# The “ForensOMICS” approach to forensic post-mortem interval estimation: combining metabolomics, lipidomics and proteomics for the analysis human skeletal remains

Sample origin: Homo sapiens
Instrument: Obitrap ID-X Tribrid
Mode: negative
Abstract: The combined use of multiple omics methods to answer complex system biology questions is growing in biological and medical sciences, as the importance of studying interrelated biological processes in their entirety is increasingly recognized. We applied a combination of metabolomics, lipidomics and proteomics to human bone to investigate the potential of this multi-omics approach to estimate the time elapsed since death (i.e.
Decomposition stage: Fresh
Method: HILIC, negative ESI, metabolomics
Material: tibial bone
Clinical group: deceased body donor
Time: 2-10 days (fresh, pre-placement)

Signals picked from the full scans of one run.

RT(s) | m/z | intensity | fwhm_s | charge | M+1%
100 | 569.255 | 4.5e4 | 5 | - | -
100 | 448.195 | 4.3e4 | 5 | - | -
100 | 401.166 | 4.2e4 | 11 | - | -
100 | 487.148 | 4.1e4 | 5 | - | -
100 | 555.238 | 3.9e4 | 5 | - | -
100 | 591.272 | 3.9e4 | 4 | - | -
101 | 426.197 | 1.5e5 | 5 | - | -
101 | 355.160 | 1.4e5 | 8 | - | -
101 | 525.266 | 1.4e5 | 5 | - | -
101 | 654.106 | 1.4e5 | 3 | - | -
101 | 495.255 | 1.3e5 | 8 | - | -
101 | 551.233 | 1.2e5 | 4 | 1 | 48
101 | 445.205 | 1.2e5 | 3 | - | -
101 | 385.171 | 1.2e5 | 8 | - | -
101 | 455.224 | 1.1e5 | 5 | - | -
101 | 370.171 | 1.1e5 | 5 | - | -
101 | 456.208 | 1.1e5 | 5 | - | -
101 | 368.192 | 1.1e5 | 5 | - | -
101 | 458.223 | 1.1e5 | 5 | - | -
101 | 555.276 | 1.1e5 | 4 | 1 | 57
101 | 461.199 | 1.1e5 | 2 | - | -
101 | 459.183 | 1.0e5 | 5 | - | -
101 | 442.228 | 1.0e5 | 11 | - | -
101 | 357.176 | 1.0e5 | 9 | - | -
101 | 465.208 | 9.7e4 | 9 | - | -
101 | 352.247 | 9.4e4 | 4 | - | -
101 | 527.282 | 9.3e4 | 6 | - | -
101 | 437.214 | 9.0e4 | 9 | - | -
101 | 568.271 | 8.9e4 | 5 | - | -
101 | 438.197 | 8.5e4 | 6 | - | -
101 | 456.244 | 8.4e4 | 10 | - | -
101 | 415.181 | 8.3e4 | 6 | - | -
101 | 543.276 | 8.2e4 | 4 | - | -
101 | 677.324 | 8.1e4 | 5 | - | -
101 | 679.340 | 8.1e4 | 6 | - | -
101 | 515.244 | 8.1e4 | 5 | - | -
101 | 681.355 | 7.8e4 | 9 | - | -
101 | 430.228 | 7.8e4 | 11 | - | -
101 | 539.281 | 7.6e4 | 12 | - | -
101 | 430.192 | 7.5e4 | 5 | - | -
101 | 364.146 | 7.5e4 | 3 | - | -
101 | 392.227 | 7.3e4 | 4 | - | -
101 | 427.180 | 7.2e4 | 5 | - | -
101 | 400.218 | 7.1e4 | 8 | - | -
101 | 527.244 | 6.7e4 | 9 | - | -
101 | 372.187 | 6.7e4 | 5 | - | -
101 | 634.318 | 6.7e4 | 5 | - | -
101 | 513.266 | 6.6e4 | 12 | - | -
101 | 540.276 | 6.5e4 | 11 | - | -
101 | 397.170 | 6.4e4 | 4 | - | -
101 | 669.491 | 6.4e4 | 5 | - | -
101 | 608.304 | 6.2e4 | 4 | - | -
101 | 464.211 | 6.2e4 | 8 | - | -
101 | 433.167 | 6.1e4 | 4 | - | -
101 | 405.173 | 6.1e4 | 5 | - | -
101 | 413.164 | 6.1e4 | 4 | - | -
101 | 651.309 | 6.1e4 | 5 | - | -
101 | 362.130 | 6.1e4 | 5 | - | -
101 | 476.211 | 6.0e4 | 4 | - | -
101 | 408.222 | 5.8e4 | 4 | - | -
101 | 589.257 | 5.7e4 | 7 | - | -
101 | 511.214 | 5.6e4 | 7 | - | -
101 | 487.304 | 5.6e4 | 4 | - | -
101 | 466.228 | 5.4e4 | 6 | - | -
101 | 487.251 | 5.4e4 | 6 | - | -
101 | 557.254 | 5.4e4 | 7 | - | -
101 | 617.283 | 5.4e4 | 5 | - | -
101 | 360.151 | 5.3e4 | 4 | - | -
101 | 371.155 | 5.3e4 | 6 | - | -
101 | 515.282 | 5.3e4 | 10 | - | -
101 | 498.218 | 5.1e4 | 7 | - | -
101 | 403.183 | 5.0e4 | 12 | - | -
101 | 572.303 | 5.0e4 | 8 | - | -
101 | 512.194 | 4.8e4 | 4 | - | -
101 | 625.294 | 4.5e4 | 6 | - | -
101 | 436.179 | 4.1e4 | 7 | - | -
101 | 699.365 | 4.1e4 | 5 | - | -
101 | 417.197 | 4.0e4 | 7 | - | -
101 | 488.213 | 3.7e4 | 3 | - | -
102 | 454.228 | 1.2e5 | 9 | - | -
102 | 369.176 | 1.1e5 | 10 | - | -
102 | 481.240 | 1.1e5 | 5 | - | -
102 | 484.239 | 7.2e4 | 5 | - | -
102 | 472.239 | 7.0e4 | 12 | - | -
102 | 566.292 | 6.4e4 | 9 | - | -
102 | 514.322 | 6.4e4 | 3 | - | -
102 | 529.261 | 6.4e4 | 6 | - | -
102 | 362.166 | 6.2e4 | 4 | - | -
102 | 431.189 | 6.0e4 | 7 | - | -
102 | 458.986 | 5.5e4 | 6 | - | -
102 | 500.233 | 5.3e4 | 7 | - | -
102 | 422.202 | 5.1e4 | 11 | - | -
102 | 424.964 | 5.0e4 | 5 | - | -
102 | 388.182 | 4.3e4 | 4 | - | -
102 | 569.291 | 4.0e4 | 6 | - | -
102 | 407.190 | 3.8e4 | 5 | - | -
102 | 472.219 | 3.1e4 | 5 | - | -
102 | 412.218 | 1.4e5 | 9 | - | -
102 | 399.186 | 1.0e5 | 9 | - | -
102 | 376.145 | 9.5e4 | 4 | - | -
102 | 468.244 | 9.4e4 | 9 | - | -
102 | 494.968 | 6.2e4 | 4 | - | -
102 | 407.168 | 6.2e4 | 3 | - | -
102 | 473.198 | 6.1e4 | 10 | - | -
102 | 366.176 | 5.8e4 | 8 | - | -
102 | 433.204 | 5.6e4 | 5 | - | -
102 | 413.201 | 5.5e4 | 10 | - | -
102 | 529.298 | 4.8e4 | 12 | - | -
102 | 354.029 | 4.4e4 | 8 | - | -
102 | 530.987 | 4.3e4 | 6 | - | -
102 | 545.234 | 3.5e4 | 6 | - | -
102 | 361.150 | 3.5e4 | 7 | - | -
103 | 553.296 | 6.0e4 | 9 | - | -
103 | 507.255 | 5.9e4 | 9 | - | -
103 | 402.161 | 5.2e4 | 5 | - | -
103 | 496.238 | 4.2e4 | 5 | - | -
103 | 489.266 | 4.2e4 | 3 | - | -
103 | 456.970 | 4.1e4 | 5 | - | -
103 | 377.157 | 3.9e4 | 6 | - | -
103 | 519.276 | 1.3e5 | 3 | - | -
103 | 522.982 | 9.3e4 | 4 | - | -
103 | 392.974 | 8.9e4 | 4 | - | -
103 | 535.018 | 8.0e4 | 2 | - | -
103 | 354.263 | 5.7e4 | 9 | - | -
103 | 557.291 | 5.6e4 | 10 | - | -
103 | 367.084 | 5.2e4 | 9 | - | -
103 | 429.196 | 4.8e4 | 3 | - | -
103 | 470.242 | 3.3e4 | 3 | - | -
104 | 803.067 | 1.4e5 | 6 | 1 | 57
104 | 562.954 | 1.2e5 | 8 | - | -
104 | 518.280 | 1.0e5 | 5 | - | -
104 | 511.286 | 6.9e4 | 10 | - | -
104 | 395.191 | 6.7e4 | 6 | - | -
104 | 521.271 | 5.5e4 | 6 | - | -
104 | 379.227 | 4.7e4 | 5 | - | -
104 | 380.192 | 4.7e4 | 13 | - | -
104 | 489.321 | 4.5e4 | 2 | - | -
104 | 536.299 | 3.7e4 | 7 | - | -
104 | 479.261 | 3.4e4 | 4 | - | -
104 | 481.276 | 3.3e4 | 6 | - | -
104 | 360.176 | 3.3e4 | 5 | - | -
104 | 379.196 | 3.2e4 | 3 | - | -
104 | 449.273 | 1.2e5 | 6 | - | -
104 | 396.223 | 6.5e4 | 10 | - | -
104 | 438.233 | 6.3e4 | 11 | - | -
104 | 381.175 | 5.2e4 | 11 | - | -
104 | 369.262 | 4.6e4 | 11 | - | -
104 | 427.230 | 4.5e4 | 3 | - | -
104 | 412.254 | 4.2e4 | 9 | - | -
104 | 493.276 | 4.0e4 | 8 | - | -
104 | 480.244 | 3.7e4 | 11 | - | -
104 | 443.211 | 3.0e4 | 7 | - | -
105 | 387.273 | 1.5e5 | 7 | - | -
105 | 353.181 | 8.8e4 | 8 | - | -
105 | 474.273 | 8.3e4 | 5 | - | -
105 | 385.207 | 7.8e4 | 7 | - | -
105 | 383.191 | 7.5e4 | 8 | - | -
105 | 416.213 | 7.2e4 | 8 | - | -
105 | 370.208 | 6.8e4 | 11 | - | -
105 | 523.286 | 6.6e4 | 10 | - | -
105 | 568.306 | 5.9e4 | 8 | - | -
105 | 623.450 | 5.6e4 | 6 | - | -
105 | 482.260 | 4.7e4 | 5 | - | -
105 | 555.312 | 4.3e4 | 5 | - | -
105 | 537.301 | 4.2e4 | 7 | - | -
105 | 614.289 | 3.4e4 | 4 | - | -
105 | 375.187 | 3.2e4 | 3 | - | -
106 | 426.233 | 1.4e5 | 9 | - | -
106 | 359.192 | 1.1e5 | 5 | - | -
106 | 373.207 | 9.9e4 | 7 | - | -
106 | 497.271 | 9.1e4 | 12 | - | -
106 | 398.239 | 8.9e4 | 6 | - | -
106 | 444.244 | 8.4e4 | 8 | - | -
106 | 509.271 | 8.3e4 | 11 | - | -
106 | 401.202 | 7.6e4 | 8 | - | -
106 | 415.217 | 5.6e4 | 8 | - | -
106 | 426.269 | 4.4e4 | 4 | - | -
106 | 486.255 | 4.2e4 | 8 | - | -
106 | 484.275 | 4.2e4 | 8 | - | -
106 | 569.332 | 4.0e4 | 5 | - | -
106 | 497.332 | 3.8e4 | 4 | - | -
106 | 368.228 | 3.6e4 | 11 | - | -
106 | 495.291 | 2.8e4 | 8 | - | -
106 | 371.192 | 1.2e5 | 9 | - | -
106 | 470.260 | 8.7e4 | 6 | - | -
106 | 399.222 | 8.5e4 | 7 | - | -
106 | 420.281 | 8.5e4 | 10 | - | -
106 | 397.207 | 8.1e4 | 9 | - | -
106 | 367.197 | 7.8e4 | 9 | - | -
106 | 440.249 | 7.7e4 | 8 | - | -
106 | 458.260 | 7.5e4 | 8 | - | -
106 | 401.238 | 7.1e4 | 8 | - | -
106 | 596.335 | 6.2e4 | 6 | - | -
106 | 414.233 | 6.0e4 | 9 | - | -
106 | 585.322 | 5.0e4 | 8 | - | -
106 | 458.877 | 4.9e4 | 6 | - | -
106 | 452.249 | 4.8e4 | 8 | - | -
106 | 499.287 | 4.6e4 | 4 | - | -
106 | 642.344 | 4.5e4 | 8 | - | -
106 | 377.193 | 4.4e4 | 7 | - | -
106 | 653.360 | 4.1e4 | 11 | - | -
106 | 398.275 | 4.0e4 | 6 | - | -
106 | 622.353 | 3.9e4 | 5 | - | -
106 | 365.181 | 3.5e4 | 11 | - | -
107 | 355.197 | 1.4e5 | 9 | - | -
107 | 521.911 | 5.4e4 | 9 | - | -
107 | 705.074 | 5.2e4 | 5 | - | -
107 | 876.816 | 5.1e4 | 8 | - | -
107 | 466.264 | 5.0e4 | 4 | - | -
107 | 662.833 | 4.9e4 | 10 | - | -
107 | 625.360 | 4.7e4 | 8 | - | -
107 | 860.843 | 4.6e4 | 5 | - | -
107 | 474.851 | 4.5e4 | 7 | - | -
107 | 476.271 | 4.5e4 | 5 | - | -
107 | 585.359 | 4.0e4 | 5 | - | -
107 | 512.270 | 4.0e4 | 2 | - | -
107 | 369.213 | 1.2e5 | 9 | - | -
107 | 808.830 | 1.2e5 | 8 | - | -
107 | 444.281 | 7.7e4 | 9 | - | -
107 | 369.249 | 7.2e4 | 8 | - | -
107 | 792.856 | 7.0e4 | 6 | - | -
107 | 395.228 | 6.7e4 | 6 | - | -
107 | 386.202 | 6.4e4 | 11 | - | -
107 | 413.239 | 5.3e4 | 6 | - | -
107 | 552.313 | 4.7e4 | 13 | - | -
107 | 746.796 | 3.9e4 | 8 | - | -
107 | 947.498 | 3.6e4 | 5 | - | -
107 | 859.445 | 3.5e4 | 5 | - | -
107 | 610.355 | 3.3e4 | 14 | - | -
107 | 454.301 | 3.1e4 | 6 | - | -
107 | 357.213 | 3.0e4 | 5 | - | -
108 | 378.916 | 1.5e5 | 8 | - | -
108 | 397.243 | 1.3e5 | 6 | - | -
108 | 463.325 | 1.2e5 | 11 | - | -
108 | 415.254 | 1.1e5 | 7 | - | -
108 | 582.878 | 1.1e5 | 4 | - | -
108 | 446.903 | 9.1e4 | 9 | - | -
108 | 559.022 | 8.5e4 | 6 | - | -
108 | 514.891 | 8.3e4 | 8 | - | -
108 | 388.218 | 7.9e4 | 10 | - | -
108 | 582.320 | 7.2e4 | 6 | - | -
108 | 375.272 | 7.2e4 | 12 | - | -
108 | 525.302 | 7.1e4 | 8 | - | -
108 | 598.852 | 6.2e4 | 6 | - | -
108 | 381.212 | 6.0e4 | 10 | - | -
108 | 430.265 | 5.8e4 | 8 | - | -
108 | 462.877 | 5.3e4 | 8 | - | -
108 | 736.134 | 5.1e4 | 6 | - | -
108 | 517.087 | 5.1e4 | 5 | - | -
108 | 605.873 | 4.9e4 | 8 | - | -
108 | 396.259 | 4.5e4 | 5 | - | -
108 | 382.244 | 4.3e4 | 5 | - | -
108 | 394.890 | 4.1e4 | 9 | - | -
108 | 537.095 | 3.9e4 | 5 | - | -
108 | 441.232 | 3.1e4 | 8 | - | -
108 | 578.866 | 3.1e4 | 5 | - | -
109 | 501.113 | 1.2e5 | 6 | - | -
109 | 724.869 | 1.1e5 | 8 | - | -
109 | 719.089 | 9.0e4 | 6 | - | -
109 | 427.254 | 8.7e4 | 8 | - | -
109 | 569.100 | 6.8e4 | 8 | - | -
109 | 454.265 | 6.6e4 | 8 | - | -
109 | 401.120 | 6.2e4 | 8 | - | -
109 | 473.274 | 5.6e4 | 7 | - | -
109 | 489.212 | 5.4e4 | 4 | - | -
109 | 472.275 | 5.3e4 | 9 | - | -
109 | 787.076 | 4.4e4 | 7 | - | -
109 | 584.118 | 4.1e4 | 5 | - | -
109 | 500.271 | 4.1e4 | 9 | - | -
109 | 425.238 | 3.9e4 | 8 | - | -
109 | 903.472 | 3.8e4 | 4 | - | -
109 | 496.275 | 3.7e4 | 7 | - | -
109 | 374.264 | 3.5e4 | 7 | - | -
109 | 583.344 | 3.4e4 | 8 | - | -
109 | 597.331 | 2.9e4 | 4 | - | -
109 | 565.332 | 7.4e4 | 8 | - | -
109 | 361.198 | 6.2e4 | 6 | - | -
109 | 442.265 | 5.9e4 | 7 | - | -
109 | 546.212 | 5.8e4 | 7 | - | -
109 | 481.144 | 5.3e4 | 6 | - | -
109 | 467.263 | 5.2e4 | 9 | - | -
109 | 371.228 | 5.1e4 | 8 | - | -
109 | 364.236 | 4.1e4 | 7 | - | -
110 | 463.115 | 1.4e5 | 5 | 1 | 33
110 | 756.817 | 1.4e5 | 6 | - | -
110 | 651.103 | 1.4e5 | 6 | 1 | 32
110 | 422.227 | 1.3e5 | 7 | - | -
110 | 487.001 | 1.1e5 | 7 | - | -
110 | 353.198 | 1.1e5 | 8 | 1 | 36
110 | 824.804 | 1.0e5 | 8 | - | -
110 | 443.285 | 9.1e4 | 6 | - | -
110 | 472.312 | 8.4e4 | 6 | - | -
110 | 735.064 | 8.2e4 | 5 | - | -
110 | 362.239 | 7.7e4 | 13 | - | -
110 | 515.182 | 7.6e4 | 8 | - | -
110 | 493.317 | 7.5e4 | 8 | - | -
110 | 535.364 | 7.4e4 | 11 | - | -
110 | 424.266 | 6.5e4 | 6 | - | -
110 | 892.790 | 6.5e4 | 7 | - | -
110 | 558.999 | 5.8e4 | 6 | - | -
110 | 787.111 | 5.7e4 | 4 | - | -
110 | 383.240 | 5.6e4 | 8 | - | -
110 | 643.440 | 5.4e4 | 8 | - | -
110 | 479.200 | 5.4e4 | 4 | - | -
110 | 390.890 | 5.3e4 | 8 | - | -
110 | 606.869 | 4.6e4 | 8 | - | -
110 | 469.108 | 4.6e4 | 8 | - | -
110 | 439.266 | 4.5e4 | 8 | - | -
110 | 610.825 | 4.1e4 | 5 | - | -
110 | 871.037 | 4.0e4 | 5 | - | -
110 | 622.841 | 3.8e4 | 6 | - | -
110 | 758.816 | 3.7e4 | 5 | - | -
110 | 358.197 | 3.5e4 | 6 | - | -
110 | 405.224 | 3.4e4 | 6 | - | -
110 | 411.257 | 3.3e4 | 7 | - | -
110 | 377.002 | 3.2e4 | 9 | - | -
110 | 447.195 | 1.4e5 | 6 | - | -
110 | 531.102 | 1.3e5 | 5 | 1 | 29
110 | 447.174 | 1.3e5 | 7 | - | -
110 | 440.995 | 1.3e5 | 8 | - | -
110 | 599.089 | 1.2e5 | 6 | - | -
110 | 389.249 | 9.0e4 | 10 | - | -
110 | 704.804 | 9.0e4 | 7 | - | -
110 | 387.259 | 8.8e4 | 6 | - | -
110 | 567.175 | 8.8e4 | 8 | 1 | 41
110 | 413.157 | 8.4e4 | 5 | - | -
110 | 383.227 | 8.4e4 | 8 | - | -
110 | 515.161 | 8.1e4 | 7 | - | -
110 | 583.148 | 7.8e4 | 9 | - | -
110 | 635.162 | 7.7e4 | 7 | - | -
110 | 803.052 | 7.6e4 | 5 | - | -
110 | 387.233 | 7.2e4 | 7 | - | -
110 | 381.112 | 6.8e4 | 4 | - | -
110 | 703.149 | 6.5e4 | 7 | - | -
110 | 462.160 | 6.3e4 | 10 | - | -
110 | 443.249 | 6.2e4 | 7 | - | -
110 | 455.285 | 5.7e4 | 5 | - | -
110 | 651.135 | 5.5e4 | 9 | - | -
110 | 530.148 | 5.4e4 | 10 | - | -
110 | 637.087 | 5.3e4 | 5 | - | -
110 | 623.341 | 5.2e4 | 5 | - | -
110 | 498.291 | 5.0e4 | 6 | - | -
110 | 406.863 | 4.9e4 | 7 | 3 | 94
110 | 464.327 | 4.8e4 | 11 | - | -
110 | 486.867 | 4.8e4 | 6 | - | -
110 | 637.357 | 4.6e4 | 7 | - | -
110 | 554.854 | 4.4e4 | 6 | - | -
110 | 429.152 | 4.0e4 | 6 | - | -
110 | 462.328 | 3.9e4 | 8 | - | -
110 | 954.986 | 3.9e4 | 6 | - | -
110 | 585.075 | 3.8e4 | 4 | - | -
110 | 395.278 | 3.8e4 | 12 | - | -
110 | 690.830 | 3.7e4 | 5 | - | -
110 | 561.092 | 3.6e4 | 8 | - | -
110 | 423.007 | 3.5e4 | 8 | - | -
110 | 381.275 | 3.3e4 | 7 | - | -
110 | 432.855 | 3.0e4 | 4 | - | -
110 | 714.840 | 3.0e4 | 4 | - | -
110 | 374.905 | 2.9e4 | 8 | - | -
110 | 539.161 | 2.8e4 | 8 | - | -
111 | 455.200 | 7.7e4 | 7 | - | -
111 | 772.790 | 7.1e4 | 7 | - | -
111 | 500.307 | 7.1e4 | 8 | - | -
111 | 523.187 | 5.1e4 | 3 | - | -
111 | 501.203 | 4.5e4 | 5 | - | -
111 | 771.136 | 4.4e4 | 7 | - | -
111 | 463.169 | 4.4e4 | 5 | - | -
111 | 470.296 | 4.4e4 | 7 | - | -
111 | 536.367 | 4.3e4 | 8 | - | -
111 | 423.221 | 4.0e4 | 8 | - | -
111 | 377.138 | 3.4e4 | 8 | - | -
111 | 629.384 | 3.4e4 | 4 | - | -
112 | 568.829 | 8.5e4 | 8 | - | -
112 | 500.842 | 8.1e4 | 7 | - | -
112 | 433.216 | 7.3e4 | 14 | - | -
112 | 395.181 | 6.1e4 | 4 | - | -
112 | 840.777 | 5.5e4 | 7 | - | -
112 | 481.213 | 5.3e4 | 7 | - | -
112 | 719.123 | 5.3e4 | 7 | - | -
112 | 530.865 | 5.1e4 | 9 | - | -
112 | 373.244 | 3.8e4 | 8 | - | -
112 | 607.402 | 3.7e4 | 7 | - | -
112 | 583.171 | 3.7e4 | 4 | - | -
112 | 531.156 | 3.4e4 | 7 | - | -
112 | 364.217 | 1.5e5 | 11 | - | -
112 | 379.187 | 1.4e5 | 9 | - | -
112 | 636.817 | 1.0e5 | 7 | - | -
112 | 653.497 | 5.4e4 | 11 | - | -
112 | 403.208 | 5.3e4 | 6 | - | -
112 | 666.839 | 4.2e4 | 5 | - | -
112 | 720.777 | 4.2e4 | 3 | - | -
112 | 459.257 | 3.4e4 | 12 | - | -
112 | 365.248 | 2.9e4 | 10 | - | -
113 | 411.213 | 6.1e4 | 9 | - | -
113 | 618.360 | 6.1e4 | 9 | - | -
113 | 597.131 | 1.1e5 | 9 | 1 | 30
113 | 359.185 | 1.1e5 | 11 | - | -
113 | 665.118 | 7.1e4 | 10 | - | -
113 | 441.249 | 6.2e4 | 11 | - | -
113 | 749.080 | 5.5e4 | 8 | - | -
